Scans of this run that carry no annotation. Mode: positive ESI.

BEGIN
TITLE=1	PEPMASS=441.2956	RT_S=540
# m/z  RA
109.101  20
239.168  8
240.907  23
244.261  18
263.127  24
293.998  14
315.149  20
324.125  23
357.955  12
371.172  24
373.922  28
396.875  15
400.866  19
402.789  9
438.500  40
439.169  13
439.228  19
439.336  17
439.525  24
441.301  100
END

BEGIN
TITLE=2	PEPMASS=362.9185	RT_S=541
# m/z  RA
139.902  10
158.147  4
158.964  39
184.891  9
187.076  9
226.951  100
226.997  4
227.965  9
305.138  14
360.176  17
360.328  10
361.133  12
361.212  10
361.337  7
END

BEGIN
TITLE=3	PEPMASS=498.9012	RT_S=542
# m/z  RA
154.915  10
158.966  10
161.099  7
184.888  8
190.041  7
205.101  7
226.953  100
227.234  5
227.951  5
228.956  10
251.105  7
294.943  12
362.929  32
363.937  9
393.069  7
430.914  8
456.823  6
464.238  13
467.804  10
467.989  7
491.034  7
491.908  5
495.569  11
496.301  9
496.402  12
496.904  14
497.286  10
497.358  25
END

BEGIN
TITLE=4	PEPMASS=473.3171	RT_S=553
# m/z  RA
135.002  26
149.005  22
150.011  23
150.998  42
160.005  28
162.001  21
163.005  25
199.050  22
200.063  43
201.932  17
202.060  22
203.060  24
218.061  23
226.944  19
229.083  24
253.154  25
267.113  19
268.862  24
269.098  27
270.980  19
298.207  23
358.939  34
362.091  22
362.928  22
456.998  27
471.325  21
471.393  18
473.320  100
END

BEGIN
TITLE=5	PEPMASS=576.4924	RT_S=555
# m/z  RA
106.952  4
135.115  4
164.911  4
192.823  7
193.039  4
275.195  4
337.110  6
379.966  3
429.827  4
437.179  4
439.070  5
441.308  8
447.901  4
465.290  3
482.774  4
507.269  5
511.285  4
526.883  4
533.436  4
551.716  5
561.346  3
572.534  4
573.450  6
573.525  3
574.235  6
574.476  4
574.533  9
576.498  100
END

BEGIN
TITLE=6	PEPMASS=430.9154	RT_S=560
# m/z  RA
117.114  5
158.962  12
178.802  7
179.041  3
187.063  4
189.145  5
208.125  8
226.951  100
227.222  2
227.947  6
228.953  3
229.248  3
241.844  7
244.949  4
294.933  7
295.939  5
298.203  5
360.305  6
360.318  6
362.927  17
412.194  6
428.311  5
429.275  7
429.311  7
END

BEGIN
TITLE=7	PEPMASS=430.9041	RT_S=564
# m/z  RA
110.087  6
158.971  15
184.968  7
187.129  2
189.825  9
196.924  8
198.071  11
216.123  8
226.952  100
227.050  6
227.138  3
227.225  2
227.965  12
229.222  3
294.943  20
295.950  8
336.318  10
362.927  19
366.708  4
391.167  4
428.317  9
429.234  5
429.320  10
END

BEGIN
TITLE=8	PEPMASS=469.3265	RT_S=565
# m/z  RA
199.055  32
213.046  35
279.746  19
303.884  23
313.752  4
358.325  36
400.806  14
407.910  17
429.332  19
462.174  15
466.385  29
467.177  18
469.329  100
END

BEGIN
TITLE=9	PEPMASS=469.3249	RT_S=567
# m/z  RA
200.957  22
225.210  3
264.986  24
303.044  13
341.151  20
341.773  4
399.209  13
401.152  15
420.878  13
426.120  11
466.229  11
466.315  21
466.358  17
467.284  23
467.433  21
469.330  100
END

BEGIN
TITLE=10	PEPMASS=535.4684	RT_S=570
# m/z  RA
122.107  37
128.957  30
226.948  59
263.201  37
295.139  37
309.198  34
317.910  36
321.244  25
330.217  22
342.267  26
366.269  22
381.212  28
403.432  30
430.912  24
469.343  28
475.581  26
511.991  28
529.696  25
530.947  32
531.387  30
531.865  21
532.457  31
532.513  30
532.861  29
533.261  25
533.348  32
533.495  30
535.463  100
END

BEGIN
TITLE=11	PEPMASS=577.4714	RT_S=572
# m/z  RA
164.924  65
226.952  76
252.878  73
277.212  55
283.268  60
301.205  65
312.138  93
313.032  51
322.304  67
344.938  62
373.269  69
381.932  71
439.858  67
444.034  60
507.139  58
507.229  96
509.279  56
509.405  76
512.811  73
530.439  56
566.909  58
567.905  75
574.407  60
574.440  56
574.544  56
575.051  95
575.372  69
575.492  100
END

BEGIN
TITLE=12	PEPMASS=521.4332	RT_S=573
# m/z  RA
158.954  14
185.884  29
188.981  27
226.963  31
249.166  29
250.223  20
320.870  25
324.204  20
362.920  22
381.336  21
383.192  18
388.839  17
389.860  20
430.887  21
441.800  13
447.289  20
450.380  17
453.210  12
453.290  13
475.432  18
479.337  31
491.387  18
493.224  34
519.343  12
519.414  29
519.442  48
519.472  22
521.432  100
END

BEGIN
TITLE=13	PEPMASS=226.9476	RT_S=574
# m/z  RA
90.980  33
99.879  36
115.147  8
143.961  28
143.996  33
158.963  100
159.969  37
160.163  18
186.092  30
193.160  41
196.075  25
207.149  28
225.153  29
END

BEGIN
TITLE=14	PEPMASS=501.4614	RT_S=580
# m/z  RA
137.112  13
138.013  13
140.975  19
158.961  13
162.939  11
184.889  8
211.229  15
222.774  10
226.951  100
227.832  9
227.954  15
228.183  8
228.959  9
231.962  12
250.248  14
294.940  47
299.001  7
331.212  16
362.924  84
363.932  19
389.864  11
430.907  18
431.926  10
434.403  8
463.364  12
480.472  9
481.458  11
499.364  21
END

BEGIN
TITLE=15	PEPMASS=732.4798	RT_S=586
# m/z  RA
158.964  14
184.887  16
226.949  29
252.879  19
303.124  13
318.105  13
362.921  23
363.948  14
430.915  40
459.136  15
524.825  16
531.181  13
559.281  14
634.880  13
692.458  14
695.872  23
698.484  97
698.983  100
699.487  33
699.951  18
699.985  36
706.576  13
706.783  13
710.459  15
715.444  15
728.955  15
729.492  20
730.675  15
END

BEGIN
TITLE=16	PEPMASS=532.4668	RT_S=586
# m/z  RA
130.032  17
190.103  3
226.953  47
263.207  15
308.142  20
356.684  17
362.913  18
400.897  19
430.903  18
462.965  10
465.182  20
465.216  17
467.313  13
471.129  22
480.895  21
498.894  17
510.119  14
525.563  7
526.215  11
529.410  20
529.422  16
529.442  25
529.484  31
530.011  12
530.447  37
530.832  18
532.468  100
END

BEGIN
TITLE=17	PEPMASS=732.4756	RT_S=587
# m/z  RA
132.958  11
158.961  17
226.954  16
362.926  41
430.910  21
432.976  10
447.315  10
524.833  9
530.832  10
566.861  9
632.717  13
695.447  10
697.833  12
697.989  11
698.490  100
698.987  95
699.482  64
699.987  19
700.487  20
702.851  20
705.814  9
709.844  11
710.035  12
710.167  13
728.981  9
729.180  13
730.196  11
730.541  13
END

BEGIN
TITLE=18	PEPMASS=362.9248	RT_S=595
# m/z  RA
75.046  12
105.048  9
142.976  13
158.964  58
159.122  9
159.962  7
162.867  4
171.026  16
219.140  10
226.951  100
227.107  3
227.191  7
227.227  2
227.960  9
229.004  3
303.329  9
340.788  8
360.305  8
360.331  10
361.154  13
361.337  7
END

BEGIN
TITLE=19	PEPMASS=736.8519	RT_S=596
# m/z  RA
111.104  16
158.970  20
226.952  74
228.959  14
306.321  14
341.766  19
362.929  29
400.284  14
430.913  100
498.894  24
500.900  15
532.273  15
566.895  16
598.828  15
630.281  14
646.382  13
670.636  13
684.296  20
692.474  16
698.982  14
699.031  13
699.965  16
700.015  14
702.867  14
706.470  13
714.773  17
715.460  15
719.720  17
END

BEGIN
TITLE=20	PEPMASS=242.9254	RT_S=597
# m/z  RA
106.950  22
130.066  54
157.987  49
200.780  5
220.864  38
241.102  100
END

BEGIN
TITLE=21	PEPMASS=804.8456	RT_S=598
# m/z  RA
158.961  13
206.863  14
207.990  13
226.949  100
258.892  19
271.161  13
287.914  14
294.954  19
299.197  14
318.865  15
356.225  14
362.926  25
388.882  15
394.879  14
406.909  12
430.918  12
430.928  17
430.942  21
446.915  12
524.759  12
545.072  21
561.877  14
634.891  14
771.825  14
773.944  13
785.414  13
786.435  18
801.651  15
END

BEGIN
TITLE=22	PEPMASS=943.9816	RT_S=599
# m/z  RA
182.090  38
226.948  28
262.920  33
272.953  30
286.181  31
350.870  26
362.901  34
367.190  30
372.887  29
413.253  30
424.901  33
521.823  24
566.776  22
566.893  48
624.836  30
676.586  27
688.703  22
770.835  26
776.776  24
799.792  32
852.960  25
874.214  42
914.694  46
917.357  25
920.138  34
927.870  32
940.010  32
943.984  100
END

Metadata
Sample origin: Homo sapiens
Mass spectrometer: maXis
Preparation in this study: Skin swabs extracted in 50% ethanol, analysed by LC-MS/MS on a Bruker maXis qTOF.
Study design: Skin swab samples were collected from 17 facial spots of one volunteer every day for 10 days to map the skin surface chemistry over time. Beauty products used by the subject were also analysed to relate skin molecules to product exposure.
Time: day 10
Material: facial skin swab
Data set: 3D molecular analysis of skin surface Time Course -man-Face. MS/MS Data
